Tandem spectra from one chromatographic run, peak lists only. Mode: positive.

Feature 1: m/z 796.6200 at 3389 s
183.9847 100
184.9356 5
392.2568 7
405.3792 2
420.4046 2
459.2261 2
523.4891 5
551.4962 3
613.4664 4
616.6161 24
618.7061 3
634.7112 11
655.5764 62
736.6004 7
737.5527 53
753.5322 5
778.6393 4
779.5969 3

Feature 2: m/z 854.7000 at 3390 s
184.0051 97
185.0308 17
186.0274 4
655.5574 34
669.6755 4
671.5627 5
674.7025 17
692.7571 9
712.6997 3
713.6680 19
731.6714 2
753.7040 2
794.6173 78
795.6351 100
796.6409 22
811.6234 22
812.6486 7
819.6641 3
836.7238 98
837.6260 9
838.6566 3
854.7026 40

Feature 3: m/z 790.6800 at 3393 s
184.0213 100
185.0218 14
605.5759 22
649.5626 6
731.5433 2
771.7352 2
772.7075 6

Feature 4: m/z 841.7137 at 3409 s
183.9984 100
184.8553 2
655.5762 2
656.5894 17
700.6820 4
717.6335 7
718.6519 3
781.6161 3
782.5995 3
823.7361 28

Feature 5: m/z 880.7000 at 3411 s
184.0032 100
185.0147 24
185.9924 7
579.6493 3
593.5355 3
594.4706 2
607.5433 2
739.6658 6
749.6601 3
793.5768 2
821.6404 3
837.7377 2
862.9318 4
863.5978 12

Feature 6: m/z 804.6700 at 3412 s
183.9941 100
184.9756 22
185.9951 6
385.2465 2
420.2969 9
605.5460 12
663.6141 3
680.6376 5
745.4798 4
761.5612 3
786.6537 3

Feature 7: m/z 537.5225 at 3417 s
99.0997 8
113.0576 8
123.1230 5
125.1211 2
127.0663 11
137.0391 3
141.0518 15
151.1570 3
155.1107 23
165.0970 3
169.0896 16
183.1110 9
207.1895 3
211.0465 3
221.1962 2
225.1829 38
239.1260 16
242.2159 5
253.2151 4
257.1789 6
263.2222 26
269.2809 3
270.3058 3
281.1948 100
282.0547 7
297.2366 27
299.3167 3
309.3187 5
313.1967 4
396.3440 3
504.0599 13
518.5092 6
520.0009 61
521.0443 5
537.5296 24

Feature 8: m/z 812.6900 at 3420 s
184.0341 4
264.2649 4
265.2537 4
385.3962 2
619.7079 6
620.7005 5
627.5952 4
630.7653 24
631.7138 100
632.6603 92
633.6573 12
634.6613 9
648.7582 10
649.6984 46
650.6518 39
752.6155 3
753.6125 3

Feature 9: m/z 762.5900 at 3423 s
184.0097 100
184.9843 21
186.0060 7
577.5463 11
621.6252 7

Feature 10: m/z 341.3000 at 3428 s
81.0970 21
85.0947 10
95.0769 29
97.1002 29
99.0868 3
109.0954 19
111.0889 17
123.0759 20
125.1090 6
135.1195 4
136.0653 3
137.0907 13
139.1138 2
151.0943 7
153.1810 3
165.1138 5
167.1226 3
179.1761 3
193.2401 3
215.1463 3
248.2297 8
249.2403 18
265.2237 5
266.2568 17
267.2422 61
285.2620 100
322.3769 3
323.2405 7

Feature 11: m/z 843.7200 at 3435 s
184.0082 100
184.9975 27
186.0069 8
505.2258 5
658.6392 2
681.7870 3
784.5641 2
824.7613 13
825.7289 36

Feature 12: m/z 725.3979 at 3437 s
333.3113 23
339.9665 21
351.3283 100
361.2520 19
362.2676 25
364.2441 82
365.2577 67
539.4396 2
584.5841 2
601.6152 4
627.5464 6
651.5514 3
666.4739 37
669.5408 13
681.5794 3
682.5536 5
706.9368 5
707.6732 48
708.3920 46

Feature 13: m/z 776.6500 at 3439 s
184.0080 100
185.0024 8
185.9944 3
385.2498 13
387.2773 3
390.2746 7
392.2805 35
577.5260 4
591.5666 13
635.5953 6
652.7080 2
758.5723 6

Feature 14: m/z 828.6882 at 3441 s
184.0056 38
648.6868 5
687.6391 100
810.6826 39

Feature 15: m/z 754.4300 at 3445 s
339.9773 18
340.9389 6
361.3206 13
362.3505 37
363.2742 9
364.3058 3
379.3849 31
380.3675 100
392.2984 37
393.2675 9
394.3220 6
613.6164 16
695.5048 16
711.6663 6
736.7851 16
737.4401 45

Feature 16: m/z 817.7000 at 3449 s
184.0310 100
185.0159 21
186.0176 5
632.6232 9
655.6744 4
693.6647 3
758.5597 4
798.7931 3
799.7446 15

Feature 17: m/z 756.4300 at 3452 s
184.0124 24
340.1025 6
341.0719 4
342.0017 16
342.9807 5
361.4240 10
362.3857 36
363.3572 11
364.3554 16
365.3536 4
367.4015 7
379.3874 41
380.3885 100
381.4142 21
382.3618 29
390.2838 16
392.3593 17
393.3809 7
394.3112 4
418.3369 14
420.3212 10
483.4223 4
573.5123 4
615.5402 18
696.6163 4
697.4805 26
713.4955 5
737.6611 3
738.6890 25
739.4182 53

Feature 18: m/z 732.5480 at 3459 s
184.0658 100
313.2812 2
341.2877 11
364.2635 11
369.3462 3
392.2950 47
393.3024 6
394.3275 3
420.3179 14
591.5817 11
714.5964 13

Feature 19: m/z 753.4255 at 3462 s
339.9670 17
361.3539 33
379.3538 100
735.1924 2
736.3756 38

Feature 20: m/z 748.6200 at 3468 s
184.0167 100
184.9927 7
364.2343 28
385.2645 11
390.2607 2
607.5997 16
730.5377 6

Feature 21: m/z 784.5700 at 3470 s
183.9994 100
184.9297 5
337.2405 10
339.2872 6
364.3098 4
365.2853 5
390.2656 33
392.2708 92
393.3228 34
395.4110 11
418.3693 4
420.3053 22
421.3428 4
446.3331 37
448.3629 51
474.3657 7
599.5236 6
600.5760 4
601.5461 6
643.6138 17
723.5379 2
724.5264 24
725.5559 45
741.5973 2
766.6351 32
767.5754 4

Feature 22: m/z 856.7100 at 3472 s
184.0068 67
184.9971 15
186.0095 4
694.7123 100
715.6797 12
769.4872 9
770.6005 3
791.6166 4
796.6419 19
797.7070 20
798.7020 4
813.7269 6
814.6727 3
821.6788 3
838.7760 5

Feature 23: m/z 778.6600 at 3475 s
184.0097 30
184.9842 8
186.0031 2
371.0169 3
387.2580 14
390.2645 2
392.2666 34
393.2150 2
637.5969 5
654.6553 100
655.7854 4
760.5908 7

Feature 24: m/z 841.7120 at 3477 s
184.0291 100
656.6089 10
780.6866 2
781.6581 14
782.6387 5
823.7419 29

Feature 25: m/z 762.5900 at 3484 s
184.0314 100
185.0194 23
186.0288 8
506.4230 3
577.5665 15
621.6281 4

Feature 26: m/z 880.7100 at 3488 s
184.0225 100
184.9596 9
186.0587 2
579.6859 4
592.5198 3
607.5967 3
621.5789 3
738.7567 3
739.6841 31
749.7088 2
798.8176 2
821.7285 5
862.9047 5
863.7414 5

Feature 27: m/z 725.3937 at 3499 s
333.3340 28
339.9535 20
351.3040 100
351.9598 3
361.2662 23
362.2790 28
364.2532 94
365.2589 71
584.5052 3
600.5630 4
601.5939 4
627.5333 8
666.5363 36
669.3746 9
681.5948 6
682.5116 4
706.7062 7
707.6741 49
708.4049 47

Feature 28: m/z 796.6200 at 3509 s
184.0049 100
184.9108 6
264.2225 17
265.2492 13
266.3026 2
292.3177 5
293.3526 4
459.2979 7
509.5747 3
523.4933 14
537.5269 6
551.5150 7
603.7613 3
613.6383 3
614.6445 8
615.6652 48
616.6462 35
617.6624 7
618.6835 4
632.7138 3
633.6707 17
634.6821 11
655.6125 55
672.6786 3
736.8514 4
737.5837 62
738.6318 4
753.5964 4
763.5847 3
778.6816 4
779.5411 6

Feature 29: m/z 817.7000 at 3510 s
184.0264 100
185.0049 25
186.0325 8
632.6633 3
798.7538 5
799.7281 24

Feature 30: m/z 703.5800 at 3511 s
184.0445 100
339.2976 3
340.3030 5
364.2642 17
365.2650 16
497.3425 2
685.5931 18

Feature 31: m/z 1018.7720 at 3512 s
411.3035 10
424.4645 6
448.4315 7
509.4122 7
521.7983 11
602.4177 12
605.5010 15
633.5240 7
634.4682 12
672.3156 8
676.8176 21
681.6855 8
745.7582 6
747.8285 10
777.4107 10
783.7350 16
791.6074 7
838.9317 11
867.5033 9
874.6498 7
877.8379 8
881.4119 6
882.5628 20
896.6084 6
904.8303 8
931.5589 7
932.8984 17
933.6321 26
960.6719 7
983.0176 7
984.5005 20
985.2632 9
989.7477 6
1000.7361 100
1001.5746 16
1003.8311 12

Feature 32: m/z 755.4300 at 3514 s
184.0641 5
340.0709 11
340.9816 11
342.0134 12
361.3408 36
362.3801 15
363.3906 39
364.3323 26
365.3525 6
379.3660 100
380.4374 48
381.3677 56
391.3420 4
392.3022 67
393.3059 61
394.2816 11
395.4102 8
482.4818 3
533.9997 5
571.6074 6
572.5039 11
613.6469 4
614.5873 57
631.7020 6
657.6768 6
681.5256 4
695.4681 40
696.5266 76
698.8511 6
699.5803 15
711.6384 11
712.6325 8
736.6585 9
737.7166 56
738.4460 58
744.3025 3

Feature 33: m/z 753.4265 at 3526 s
340.0164 17
361.3563 40
362.2596 11
364.2632 5
365.2637 3
379.3778 100
392.3077 34
393.2869 31
612.6625 6
697.6354 4
709.5897 3
710.5720 3
735.7960 23
736.4661 29

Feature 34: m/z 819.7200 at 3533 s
184.0172 100
185.0060 25
186.0164 9
463.2000 6
634.6584 8
760.7122 5
801.7549 13

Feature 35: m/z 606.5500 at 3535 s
135.0384 5
149.1361 5
151.0879 6
165.0808 5
247.2012 15
248.2022 6
249.2151 5
265.2103 62
266.2124 63
267.2473 29
268.2056 16
284.2395 27
321.2494 16
322.2593 8
340.3336 64
341.4027 11
531.5686 4
532.5435 11
550.5681 6
551.3936 9
587.6846 5
588.6329 100
589.5844 12

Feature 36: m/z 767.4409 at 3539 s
184.0114 29
184.9498 3
339.9839 14
375.3532 33
393.3822 84
406.3143 3
407.3822 3
527.4550 3
587.7722 3
625.6122 6
626.5743 100
627.6212 6
642.6016 7
643.5951 5
707.4955 21
708.5717 18
711.6989 5
723.5024 4
724.5615 5
749.6791 9
750.4603 25

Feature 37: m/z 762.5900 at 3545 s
183.9970 100
185.0086 21
185.9989 8
378.2765 2
577.5259 35
621.5875 3

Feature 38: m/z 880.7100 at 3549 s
184.0120 100
185.0174 6
282.9827 2
287.0110 4
579.6116 3
592.4764 4
607.6806 6
621.5677 10
697.6614 4
739.0601 5
739.7064 28
793.5207 6
794.5303 4
795.8663 2
798.6663 2
821.6358 12
862.6434 5
863.5511 7

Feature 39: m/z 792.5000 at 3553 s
184.0231 62
184.9534 6
322.1035 14
323.0958 4
406.3262 2
417.4541 14
418.4383 42
435.5139 29
436.4708 94
521.4767 7
549.5986 2
552.5150 3
605.6237 9
606.6807 13
607.6055 83
608.2555 3
612.7065 4
650.5698 2
651.5932 100
668.7496 5
732.6545 2
733.5775 12
749.6497 3
774.4404 8
775.4847 23

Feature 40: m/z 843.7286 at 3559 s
184.0120 100
184.9049 5
505.2383 3
702.7303 7
782.7534 2
783.6710 11
784.6372 3
825.7379 13

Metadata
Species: Homo sapiens
Mass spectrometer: LTQ Orbitrap Velos
Preparation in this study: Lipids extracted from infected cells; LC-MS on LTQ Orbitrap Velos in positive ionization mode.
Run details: treatment: icSARS-CoV infection; dose: MOI 5; material: cells; time: 36 h post-infection; method: lipidomics, positive ionization, LTQ Orbitrap Velos; strain: 2B4
Study: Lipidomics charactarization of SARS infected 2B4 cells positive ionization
